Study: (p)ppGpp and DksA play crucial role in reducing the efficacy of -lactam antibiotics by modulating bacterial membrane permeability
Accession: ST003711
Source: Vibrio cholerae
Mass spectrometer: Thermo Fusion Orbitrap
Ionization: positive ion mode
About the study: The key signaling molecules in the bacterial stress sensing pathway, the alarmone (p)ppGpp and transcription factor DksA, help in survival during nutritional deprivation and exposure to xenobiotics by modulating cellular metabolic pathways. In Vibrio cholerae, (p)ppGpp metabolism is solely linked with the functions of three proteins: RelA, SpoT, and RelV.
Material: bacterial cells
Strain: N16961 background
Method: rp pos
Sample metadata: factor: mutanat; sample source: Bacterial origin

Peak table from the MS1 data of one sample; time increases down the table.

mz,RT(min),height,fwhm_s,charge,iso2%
241.2050,12.29,8.3e3,44,-,-
117.1023,12.29,5.6e3,34,-,-
181.0835,12.29,5.1e3,14,-,-
267.2320,12.29,4.5e3,78,-,-
217.8671,12.29,4.4e3,21,-,-
72.0809,12.29,4.2e3,16,-,-
175.1103,12.29,3.9e3,21,-,-
167.1066,12.31,1.2e4,28,-,-
277.2650,12.31,9.1e3,43,-,-
479.1433,12.31,7.3e3,59,-,-
171.1015,12.31,5.5e3,16,-,-
163.0741,12.31,4.1e3,20,-,-
138.0547,12.31,3.3e3,11,-,-
203.1431,12.34,5.6e3,25,-,-
118.0944,12.34,3.4e3,11,-,-
191.1043,12.34,3.3e3,14,-,-
159.9823,12.37,1.0e4,69,-,-
181.0020,12.37,7.3e3,73,-,-
457.2715,12.37,5.5e3,34,-,-
207.1591,12.37,4.8e3,48,-,-
164.9800,12.40,6.2e3,92,-,-
133.9597,12.40,4.0e3,16,-,-
242.2196,12.40,3.7e3,12,-,-
192.0084,12.43,6.5e3,59,-,-
81.0530,12.43,6.0e3,110,-,-
359.3157,12.43,3.8e3,12,-,-
168.0080,12.46,8.2e3,66,-,-
175.9885,12.46,5.9e3,30,-,-
279.2724,12.46,4.5e3,35,-,-
164.1363,12.46,4.4e3,21,-,-
143.1431,12.46,3.3e3,9,-,-
251.2370,12.46,3.2e3,14,-,-
136.9896,12.49,1.7e4,69,-,-
268.9217,12.49,4.3e3,25,-,-
257.2112,12.49,3.9e3,41,-,-
139.0546,12.52,1.0e4,51,-,-
171.1015,12.52,5.6e3,12,-,-
161.0960,12.52,4.1e3,18,-,-
158.1257,12.52,3.8e3,18,-,-
151.0068,12.55,4.7e3,35,-,-
160.0969,12.55,3.5e3,9,-,-
115.0386,12.55,3.1e3,12,-,-
213.0006,12.58,9.5e3,46,-,-
217.1071,12.58,8.7e3,110,-,-
273.2061,12.58,4.4e3,67,-,-
251.2007,12.58,4.1e3,68,-,-
129.0543,12.58,3.7e3,11,-,-
172.9788,12.61,9.7e3,14,-,-
478.1462,12.61,9.3e3,74,-,-
305.1905,12.61,6.2e3,59,-,-
411.0209,12.61,5.3e3,12,-,-
164.9772,12.61,4.9e3,76,-,-
172.1413,12.61,4.2e3,30,-,-
231.0112,12.61,4.0e3,39,-,-
209.1148,12.61,3.7e3,11,-,-
158.0812,12.61,3.2e3,25,-,-
135.0233,12.64,2.3e4,60,-,-
253.2164,12.64,8.9e3,23,-,-
196.0029,12.64,8.6e3,50,-,-
247.1121,12.64,5.6e3,43,-,-
432.0261,12.64,4.7e3,32,-,-
173.0809,12.64,4.5e3,25,-,-
316.1333,12.64,4.5e3,61,-,-
165.1275,12.64,4.4e3,21,-,-
250.2013,12.64,4.2e3,12,-,-
305.2518,12.64,3.4e3,34,-,-
131.9505,12.67,4.3e3,14,-,-
128.1071,12.67,4.0e3,37,-,-
229.1432,12.67,3.9e3,16,-,-
129.0660,12.67,3.9e3,19,-,-
477.1464,12.70,2.6e4,101,-,-
171.1015,12.70,7.2e3,19,-,-
195.1016,12.70,3.9e3,35,-,-
274.9388,12.70,3.5e3,28,-,-
307.1124,12.70,3.0e3,16,-,-
241.2049,12.73,6.7e3,19,-,-
171.1744,12.73,3.7e3,18,-,-
278.1833,12.73,3.7e3,18,-,-
222.1125,12.73,3.4e3,19,-,-
191.1278,12.73,3.0e3,12,-,-
149.9974,12.76,1.5e4,64,-,-
217.0319,12.76,1.2e4,41,-,-
265.2163,12.76,4.3e3,51,-,-
226.1591,12.76,4.2e3,39,-,-
104.0344,12.76,3.5e3,21,-,-
220.1778,12.76,3.1e3,23,-,-
167.1066,12.79,1.3e4,19,-,-
203.1642,12.79,5.3e3,46,-,-
194.1469,12.79,5.0e3,46,-,-
299.2469,12.79,4.9e3,23,-,-
129.0540,12.79,3.9e3,11,-,-
168.0165,12.79,3.7e3,28,-,-
234.9462,12.82,5.5e3,78,-,-
126.0551,12.85,4.9e3,59,-,-
270.2510,12.85,4.7e3,35,-,-
193.1223,12.85,4.1e3,41,-,-
175.9852,12.85,3.8e3,21,-,-
218.1833,12.85,3.4e3,11,-,-
104.0788,12.85,2.8e3,9,-,-
107.0285,12.88,8.1e3,57,-,-
134.0380,12.88,4.4e3,14,-,-
139.0503,12.88,4.1e3,12,-,-
137.0594,12.88,3.7e3,30,-,-
133.9662,12.88,3.4e3,16,-,-
151.0754,12.91,5.7e3,34,-,-
126.0424,12.91,5.2e3,48,-,-
172.1414,12.91,3.9e3,19,-,-
173.9615,12.91,3.4e3,18,-,-
329.0054,12.94,4.3e3,14,-,-
172.9788,12.94,4.2e3,11,-,-
104.0707,12.94,4.1e3,50,-,-
563.5551,12.94,3.9e3,18,-,-
393.2975,12.96,4.6e3,11,-,-
158.0029,12.96,4.5e3,48,-,-
292.2201,12.96,3.9e3,14,-,-
81.0172,12.96,3.9e3,19,-,-
178.0356,12.96,3.0e3,14,-,-
207.2108,12.99,5.3e3,16,-,-
313.1986,12.99,4.5e3,25,-,-
173.9848,12.99,3.4e3,12,-,-
163.0754,12.99,3.0e3,14,-,-
162.9914,13.02,3.4e4,39,-,-
392.2878,13.02,5.6e3,19,-,-
217.1588,13.02,3.8e3,14,-,-
199.9845,13.02,3.4e3,16,-,-
215.2006,13.02,3.3e3,11,-,-
241.2049,13.05,6.9e3,41,-,-
262.9831,13.08,5.7e3,75,-,-
428.3818,13.08,4.7e3,27,-,-
145.0860,13.08,4.7e3,41,-,-
100.0395,13.08,3.7e3,9,-,-
203.1067,13.11,3.4e3,14,-,-
81.0449,13.11,3.3e3,18,-,-
341.2665,13.11,3.2e3,12,-,-
115.0390,13.14,5.9e3,36,-,-
257.2112,13.14,4.4e3,22,-,-
251.2370,13.14,4.2e3,66,-,-
216.9955,13.14,4.1e3,25,-,-
279.2725,13.14,4.1e3,22,-,-
122.0894,13.14,3.9e3,25,-,-
239.0762,13.14,3.7e3,23,-,-
239.2370,13.14,3.1e3,12,-,-
183.1016,13.17,9.6e3,89,-,-
141.0659,13.17,4.1e3,11,-,-
86.1047,13.17,4.0e3,23,-,-
191.1278,13.17,2.9e3,14,-,-
160.0969,13.20,5.9e3,21,-,-
359.3157,13.20,4.4e3,32,-,-
216.1288,13.23,4.2e3,22,-,-
129.0546,13.26,6.7e3,30,-,-
187.0965,13.26,5.2e3,50,-,-
95.0605,13.26,3.7e3,43,-,-
104.0788,13.29,3.0e3,18,-,-
214.1883,13.29,3.0e3,16,-,-
167.1066,13.32,1.2e4,25,-,-
88.0395,13.32,4.3e3,23,-,-
292.2201,13.32,4.2e3,13,-,-
136.0757,13.32,3.4e3,13,-,-
206.1985,13.32,3.1e3,34,-,-
201.1122,13.35,4.7e3,64,-,-
100.0395,13.35,3.2e3,13,-,-
173.0797,13.38,5.5e3,23,-,-
203.1431,13.38,5.5e3,13,-,-
154.9557,13.38,4.0e3,19,-,-
131.9505,13.38,3.9e3,27,-,-
122.0894,13.41,4.5e3,11,-,-
159.1129,13.41,4.2e3,16,-,-
197.1168,13.41,3.5e3,25,-,-
768.1228,13.44,4.9e3,48,-,-
146.9741,13.44,4.2e3,11,-,-
229.1435,13.47,4.3e3,12,-,-
172.1414,13.47,3.9e3,16,-,-
103.0060,13.47,3.4e3,20,-,-
201.1849,13.47,3.3e3,18,-,-
136.1203,13.47,2.9e3,22,-,-
215.2006,13.50,4.7e3,16,-,-
236.2091,13.50,3.6e3,46,-,-
272.2666,13.50,3.5e3,28,-,-
194.1468,13.50,3.4e3,19,-,-
270.2509,13.53,5.5e3,23,-,-
175.1482,13.53,3.5e3,19,-,-
305.1903,13.53,3.2e3,11,-,-
257.1360,13.56,4.6e3,37,-,-
117.1023,13.56,4.0e3,39,-,-
129.0545,13.59,5.9e3,18,-,-
375.1016,13.59,4.2e3,19,-,-
431.0862,13.59,4.0e3,19,-,-
213.1117,13.59,2.8e3,16,-,-
117.0547,13.62,4.7e3,52,-,-
255.1956,13.65,5.8e3,92,-,-
104.0707,13.65,4.2e3,11,-,-
143.0816,13.65,3.8e3,21,-,-
369.3517,13.65,3.4e3,16,-,-
112.0759,13.65,3.2e3,12,-,-
137.0596,13.68,5.6e3,50,-,-
181.0852,13.68,3.9e3,16,-,-
179.1061,13.68,3.9e3,48,-,-
257.2112,13.68,3.8e3,11,-,-
267.2320,13.71,3.6e3,9,-,-
115.0867,13.77,3.8e3,21,-,-
225.1486,13.80,4.6e3,78,-,-
136.0757,13.80,4.0e3,9,-,-
175.9852,13.80,3.7e3,11,-,-
88.0395,13.80,3.4e3,19,-,-
152.9693,13.80,3.0e3,14,-,-
148.9758,13.83,2.6e4,52,-,-
177.0071,13.85,3.8e3,23,-,-
187.0081,13.85,2.8e3,7,-,-
